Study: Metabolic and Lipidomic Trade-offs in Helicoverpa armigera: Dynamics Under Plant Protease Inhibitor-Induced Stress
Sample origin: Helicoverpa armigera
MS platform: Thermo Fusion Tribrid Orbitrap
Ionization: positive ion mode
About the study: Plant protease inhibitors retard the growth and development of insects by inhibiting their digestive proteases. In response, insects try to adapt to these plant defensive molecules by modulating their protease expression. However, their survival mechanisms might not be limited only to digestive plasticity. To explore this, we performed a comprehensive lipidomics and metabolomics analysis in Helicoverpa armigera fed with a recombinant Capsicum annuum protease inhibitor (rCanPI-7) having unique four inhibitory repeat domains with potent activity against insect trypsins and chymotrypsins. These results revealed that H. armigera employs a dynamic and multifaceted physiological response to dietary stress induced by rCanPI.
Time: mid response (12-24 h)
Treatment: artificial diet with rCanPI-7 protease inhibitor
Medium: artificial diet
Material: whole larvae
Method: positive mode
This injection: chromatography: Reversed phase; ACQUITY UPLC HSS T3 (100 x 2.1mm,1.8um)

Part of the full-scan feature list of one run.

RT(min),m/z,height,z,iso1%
2.74,412.339,1.1e5,-,-
2.74,403.230,6.6e4,-,-
2.74,599.376,6.5e4,-,-
2.74,575.394,5.5e4,-,-
2.77,838.552,9.7e5,1,52
2.77,395.274,5.5e5,1,26
2.77,1058.646,1.1e5,1,89
2.77,322.272,6.3e4,-,-
2.77,394.314,6.1e4,-,-
2.77,621.297,5.6e4,-,-
2.77,652.211,4.9e4,-,-
2.77,425.212,4.7e4,-,-
2.77,317.207,4.5e4,-,-
2.77,664.453,4.2e4,-,-
2.80,506.417,5.1e5,1,39
2.80,525.250,1.4e5,1,33
2.80,632.451,1.2e5,1,53
2.80,316.283,1.1e5,-,-
2.80,523.242,9.4e4,-,-
2.80,546.397,9.0e4,-,-
2.80,902.513,8.3e4,-,-
2.80,352.316,8.1e4,-,-
2.80,590.423,8.1e4,-,-
2.83,400.209,7.3e5,1,27
2.83,509.276,6.9e5,1,24
2.83,531.332,5.4e5,1,35
2.83,507.268,2.4e5,1,31
2.83,860.534,1.9e5,1,48
2.83,518.337,1.8e5,1,37
2.83,319.222,1.5e5,-,-
2.83,401.227,1.3e5,-,-
2.83,805.510,1.1e5,1,60
2.83,428.240,1.0e5,-,-
2.83,924.495,1.0e5,1,52
2.83,383.183,9.5e4,-,-
2.83,326.376,8.4e4,-,-
2.83,540.320,7.9e4,-,-
2.83,417.201,7.3e4,-,-
2.83,421.139,6.9e4,-,-
2.83,424.303,6.9e4,-,-
2.83,555.289,6.9e4,1,43
2.83,299.256,6.6e4,-,-
2.83,512.413,5.3e4,-,-
2.83,427.220,4.1e4,-,-
2.86,279.230,5.7e5,1,23
2.86,353.264,3.8e5,1,17
2.86,272.257,1.8e5,-,-
2.86,379.246,1.7e5,1,18
2.86,784.580,5.8e4,-,-
2.86,531.258,5.7e4,-,-
2.86,409.191,4.7e4,-,-
2.89,328.283,8.7e5,1,22
2.89,341.204,1.3e5,-,-
2.89,530.318,1.1e5,-,-
2.89,526.428,5.9e4,-,-
2.89,658.228,5.7e4,-,-
2.89,511.826,4.9e4,-,-
2.89,281.246,4.1e4,-,-
2.92,374.257,4.9e5,1,33
2.92,300.324,3.7e5,1,20
2.92,297.240,3.6e5,1,22
2.92,1017.584,2.0e5,1,93
2.92,502.370,1.2e5,-,-
2.92,878.513,1.1e5,-,-
2.92,900.495,1.0e5,-,-
2.92,789.984,1.0e5,2,88
2.92,458.345,6.6e4,-,-
2.92,603.296,6.6e4,-,-
2.92,926.616,5.8e4,1,66
2.92,307.309,5.8e4,-,-
2.92,817.572,5.6e4,-,-
2.92,848.593,4.7e4,-,-
2.92,772.596,4.6e4,-,-
2.92,496.278,4.6e4,-,-
2.92,496.409,4.1e4,-,-
2.95,991.667,9.5e5,1,49
2.95,400.376,8.2e5,1,33
2.95,1037.648,7.0e5,1,56
2.95,478.326,5.5e5,1,18
2.95,973.620,3.7e5,1,75
2.95,836.534,2.8e5,1,50
2.95,327.335,2.2e5,1,29
2.95,995.601,1.9e5,1,74
2.95,1004.604,1.5e5,1,59
2.95,781.639,1.5e5,1,40
2.95,982.624,1.3e5,1,56
2.95,1081.635,1.2e5,1,49
2.95,493.075,9.5e4,-,-
2.95,825.665,9.2e4,1,59
2.95,499.632,8.8e4,-,-
2.95,577.363,8.6e4,-,-
2.95,602.280,7.2e4,-,-
2.95,890.604,6.1e4,-,-
2.95,261.220,6.0e4,-,-
2.95,429.086,5.4e4,-,-
2.95,1034.644,4.9e4,-,-
2.95,925.597,4.9e4,-,-
2.95,783.568,4.9e4,-,-
2.98,586.306,8.1e5,1,29
2.98,765.984,3.0e5,2,95
2.98,777.984,2.4e5,2,97
2.98,497.318,2.4e5,-,-
2.98,654.293,1.6e5,-,-
2.98,313.272,1.5e5,1,34
2.98,496.371,1.1e5,-,-
2.98,722.280,1.1e5,-,-
2.98,496.384,9.6e4,-,-
2.98,496.377,8.9e4,-,-
2.98,580.289,8.3e4,-,-
2.98,641.494,7.7e4,-,-
2.98,467.298,7.5e4,-,-
2.98,518.821,7.3e4,-,-
2.98,439.362,7.2e4,-,-
2.98,1105.636,7.1e4,-,-
2.98,518.342,6.7e4,-,-
2.98,303.215,5.5e4,-,-
2.98,1016.117,4.1e4,-,-
3.01,851.680,1.6e5,1,45
3.01,356.336,1.0e5,-,-
3.01,648.276,7.8e4,-,-
3.01,496.389,5.9e4,-,-
3.01,540.374,5.2e4,-,-
3.01,414.319,4.9e4,-,-
3.01,875.680,4.2e4,-,-
3.04,576.277,8.0e4,-,-
3.04,716.263,5.6e4,-,-
3.04,501.282,4.8e4,-,-
3.07,356.337,1.1e5,-,-
3.07,356.339,6.9e4,-,-
3.07,342.262,5.8e4,-,-
3.07,790.267,4.5e4,-,-
3.07,419.253,4.2e4,-,-
3.10,402.355,1.1e5,-,-
3.10,372.345,1.0e5,-,-
3.10,356.362,8.7e4,-,-
3.10,399.356,7.8e4,-,-
3.10,539.237,7.5e4,1,35
3.10,1002.599,6.1e4,-,-
3.10,370.293,5.8e4,-,-
3.10,347.217,5.5e4,-,-
3.10,1157.624,5.4e4,-,-
3.10,430.361,4.8e4,-,-
3.10,820.594,4.6e4,-,-
3.13,523.264,1.5e5,-,-
3.13,351.248,1.3e5,-,-
3.13,386.360,7.1e4,-,-
3.13,894.599,6.5e4,-,-
3.13,445.285,6.5e4,-,-
3.13,776.569,5.3e4,-,-
3.13,378.332,5.2e4,-,-
3.13,565.242,5.0e4,-,-
3.16,507.269,6.0e5,1,31
3.16,399.269,3.5e5,1,22
3.16,523.242,3.3e5,1,38
3.16,429.267,2.7e5,1,25
3.16,530.344,2.5e5,1,30
3.16,405.216,2.3e5,-,-
3.16,373.190,1.6e5,-,-
3.16,497.254,1.0e5,-,-
3.16,368.277,6.8e4,-,-
3.16,529.324,5.8e4,-,-
3.16,427.198,5.7e4,-,-
3.16,422.321,5.6e4,-,-
3.16,263.178,4.9e4,-,-
3.16,601.468,4.5e4,-,-
3.19,342.371,4.6e5,1,24
3.19,830.549,3.5e5,1,67
3.19,621.330,1.7e5,-,-
3.19,852.532,1.2e5,-,-
3.22,840.568,4.5e5,1,52
3.22,828.534,3.9e5,-,-
3.22,680.309,2.3e5,-,-
3.22,846.544,1.8e5,1,65
3.22,748.296,1.1e5,-,-
3.25,1133.665,5.7e5,1,62
3.25,328.319,5.7e5,-,-
3.25,928.631,4.8e5,1,46
3.25,1081.654,4.1e5,-,-
3.25,999.635,3.3e5,1,85
3.25,1063.665,3.2e5,1,72
3.25,877.695,2.7e5,1,52
3.25,801.998,2.7e5,-,-
3.25,556.438,2.4e5,-,-
3.25,606.305,2.2e5,-,-
3.25,600.465,2.1e5,-,-
3.25,1099.673,2.0e5,1,68
3.25,1021.615,1.9e5,1,81
3.25,644.491,1.8e5,-,-
3.25,447.114,1.7e5,-,-
3.25,1087.165,1.7e5,-,-
3.25,804.501,1.7e5,-,-
3.25,476.273,1.5e5,-,-
3.25,688.517,1.1e5,-,-
3.25,826.494,1.1e5,-,-
3.28,523.331,1.2e6,-,-
3.28,1066.181,1.0e6,1,31
3.28,791.999,5.0e5,2,118
3.28,1054.684,3.4e5,2,159
3.28,997.618,3.3e5,-,-
3.28,541.324,3.1e5,-,-
3.28,839.000,3.0e5,2,109
3.28,828.003,2.2e5,-,-
3.28,562.305,1.8e5,-,-
3.28,1085.626,1.5e5,-,-
3.28,566.390,1.2e5,-,-
3.28,1063.172,1.1e5,-,-
3.28,732.543,1.1e5,-,-
3.28,1096.665,9.8e4,-,-
3.28,312.163,7.3e4,-,-
3.31,975.636,7.5e5,1,57
3.31,1044.657,7.3e5,2,112
3.31,525.911,4.1e5,-,-
3.31,1052.671,3.4e5,2,122
3.31,353.350,2.7e5,-,-
3.31,496.356,2.5e5,-,-
3.31,1031.648,2.1e5,2,96
3.31,1052.639,1.8e5,2,98
3.31,933.589,1.8e5,-,-
3.31,526.921,1.3e5,-,-
3.31,1095.159,1.2e5,-,-
3.31,1124.136,9.4e4,-,-
3.34,522.323,1.1e6,-,-
3.34,522.389,7.0e5,-,-
3.34,344.314,4.9e5,1,24
3.34,1024.135,3.0e5,-,-
3.34,522.410,2.4e5,-,-
3.34,1043.141,2.3e5,-,-
3.34,783.983,1.5e5,-,-
3.34,544.836,1.4e5,-,-
3.34,833.669,8.9e4,-,-
3.37,522.383,8.1e5,-,-
3.37,1055.646,5.8e5,2,104
3.37,522.396,4.5e5,-,-
3.37,518.831,3.7e5,-,-
3.37,1034.623,2.7e5,2,77
3.37,806.512,2.4e5,-,-
3.37,522.285,2.1e5,-,-
3.37,1057.151,1.9e5,-,-
3.37,791.965,1.3e5,-,-
3.37,1003.112,1.1e5,-,-
3.37,844.529,1.0e5,-,-
3.37,280.653,1.0e5,-,-
3.40,561.311,8.9e5,1,10
3.40,312.324,6.7e5,1,21
3.40,981.586,2.6e5,1,54
3.40,1046.116,2.5e5,1,31
3.40,794.974,2.3e5,2,86
3.40,293.246,2.1e5,-,-
3.40,346.329,1.9e5,-,-
3.40,667.510,1.8e5,-,-
3.40,1089.640,1.5e5,2,117
3.40,518.263,1.0e5,-,-
3.40,1039.603,1.0e5,-,-
3.40,480.333,9.9e4,-,-
3.40,1123.637,9.5e4,-,-
3.40,329.322,5.6e4,-,-
3.40,261.220,4.6e4,-,-
3.43,1045.615,8.9e5,1,59
3.43,829.537,1.6e5,-,-
3.43,828.968,1.3e5,2,129
3.43,358.329,1.2e5,-,-
3.43,544.358,1.2e5,-,-
3.43,1087.133,8.2e4,-,-
3.46,844.599,2.1e5,1,54
3.46,1019.599,1.3e5,-,-
3.46,852.531,8.7e4,-,-
3.46,656.469,7.3e4,-,-
3.46,674.292,6.2e4,-,-
3.46,398.230,5.7e4,-,-
3.49,344.350,1.4e5,-,-
3.49,826.518,1.0e5,-,-
3.49,1011.624,9.2e4,-,-
3.49,586.307,7.4e4,-,-
3.49,871.618,6.5e4,-,-
3.49,1025.550,4.3e4,-,-
3.52,444.366,8.2e5,1,33
3.52,347.196,1.0e5,-,-
3.55,277.214,1.2e6,1,16
3.55,331.222,5.8e5,1,22
3.55,449.275,1.1e5,-,-
3.55,786.474,1.1e5,2,114
3.55,426.372,9.3e4,-,-
3.55,394.293,8.6e4,-,-
3.55,912.600,8.1e4,-,-
3.55,448.336,7.7e4,-,-
3.55,326.340,5.7e4,-,-
3.55,347.333,5.4e4,-,-
3.58,954.647,5.5e5,1,50
3.58,525.249,2.2e5,-,-
3.58,455.283,2.2e5,-,-
3.58,512.412,2.1e5,-,-
3.58,354.298,1.8e5,1,25
3.58,677.457,1.5e5,-,-
3.58,522.416,1.2e5,-,-
3.58,474.399,1.1e5,-,-
3.58,1003.602,1.0e5,1,39
3.58,523.318,9.5e4,-,-
3.58,1096.601,9.0e4,-,-
3.58,742.279,8.7e4,-,-
3.58,827.522,8.3e4,-,-
3.58,1000.129,7.4e4,-,-
3.58,668.513,6.9e4,-,-
3.58,523.270,6.3e4,-,-
3.58,1113.602,6.2e4,-,-
3.58,335.183,6.1e4,-,-
3.58,259.204,5.6e4,-,-
3.58,320.286,5.2e4,-,-
3.61,351.178,4.2e5,1,25
3.61,1047.147,4.1e5,2,130
3.61,291.230,1.1e5,-,-
3.61,890.618,1.1e5,1,65
3.61,917.581,1.1e5,1,87
3.61,1029.116,8.7e4,-,-
3.61,1082.143,8.6e4,-,-
3.61,456.377,7.6e4,-,-
3.61,681.312,7.0e4,-,-
3.61,1081.140,6.8e4,-,-
3.61,1031.697,6.1e4,-,-
3.61,286.272,5.0e4,-,-
3.64,991.549,4.2e5,1,71
3.64,1044.588,2.6e5,1,34
3.64,342.371,2.2e5,-,-
3.64,986.593,1.9e5,1,86
3.64,980.616,1.8e5,1,42
3.64,485.307,1.4e5,-,-
3.64,381.167,1.3e5,-,-
3.64,910.635,1.3e5,1,62
3.64,485.260,7.2e4,-,-
3.64,319.188,7.0e4,-,-
3.64,815.502,7.0e4,-,-
3.64,994.632,6.6e4,-,-
3.64,613.381,4.8e4,-,-
3.64,285.241,4.1e4,-,-
3.67,337.199,1.0e6,1,20
3.67,1007.523,3.1e5,1,74
3.67,516.330,2.9e5,1,36
3.67,467.276,2.7e5,1,37
3.67,964.586,2.1e5,1,55
3.67,1002.600,1.5e5,-,-
3.67,1037.115,1.3e5,2,102
3.67,333.167,1.3e5,-,-
3.67,1054.629,1.2e5,1,58
3.67,1069.713,1.1e5,-,-
3.67,456.402,1.0e5,-,-
3.67,660.243,7.9e4,-,-
3.67,956.652,7.3e4,-,-
3.67,1026.123,6.5e4,-,-
3.67,462.391,5.3e4,-,-
3.67,318.298,4.9e4,-,-
3.70,462.295,3.3e5,1,23
3.70,354.334,2.2e5,1,33
3.70,485.304,1.0e5,-,-
3.70,550.443,9.8e4,-,-
3.70,1032.650,6.1e4,-,-
3.70,586.323,5.3e4,-,-
3.70,326.303,4.1e4,-,-
3.73,529.324,9.4e5,1,34
3.73,570.349,4.7e5,1,29
3.73,524.268,4.4e5,-,-
3.73,640.392,3.4e5,1,42
3.73,330.298,2.8e5,1,18
3.73,400.376,2.8e5,-,-
3.73,468.387,2.3e5,-,-
3.73,573.387,1.4e5,-,-
3.73,401.379,1.2e5,-,-
3.73,602.293,1.2e5,-,-
3.73,748.296,9.2e4,1,51
3.73,372.345,8.6e4,-,-
3.73,543.339,8.4e4,-,-
3.73,368.350,5.9e4,-,-
3.73,358.293,4.4e4,-,-
3.73,309.226,4.4e4,-,-
3.76,424.361,1.7e5,-,-
3.76,629.311,6.2e4,-,-
3.76,816.283,4.4e4,-,-
3.79,842.584,4.6e5,1,43
3.79,592.257,1.7e5,1,34
3.79,864.566,1.1e5,1,46
3.82,324.288,1.1e6,1,18
3.82,695.409,1.1e5,1,44
3.82,525.272,1.1e5,-,-
3.82,690.454,1.1e5,1,53
3.82,506.417,6.1e4,-,-
3.82,548.308,4.3e4,-,-
3.85,532.334,4.3e5,1,42
3.85,346.269,1.9e5,1,28
3.85,343.220,1.2e5,-,-
3.85,363.308,1.0e5,-,-
3.85,830.584,5.9e4,-,-
3.85,411.207,5.0e4,-,-
3.85,711.403,4.6e4,-,-
3.85,711.383,4.5e4,-,-
3.88,338.340,2.0e5,-,-
3.88,527.347,1.5e5,1,36
3.88,380.335,9.1e4,-,-
3.88,432.402,5.8e4,-,-
3.91,452.371,1.6e5,1,28
3.91,703.472,4.3e4,-,-
3.94,531.331,1.2e5,-,-
3.97,480.334,1.1e6,1,39
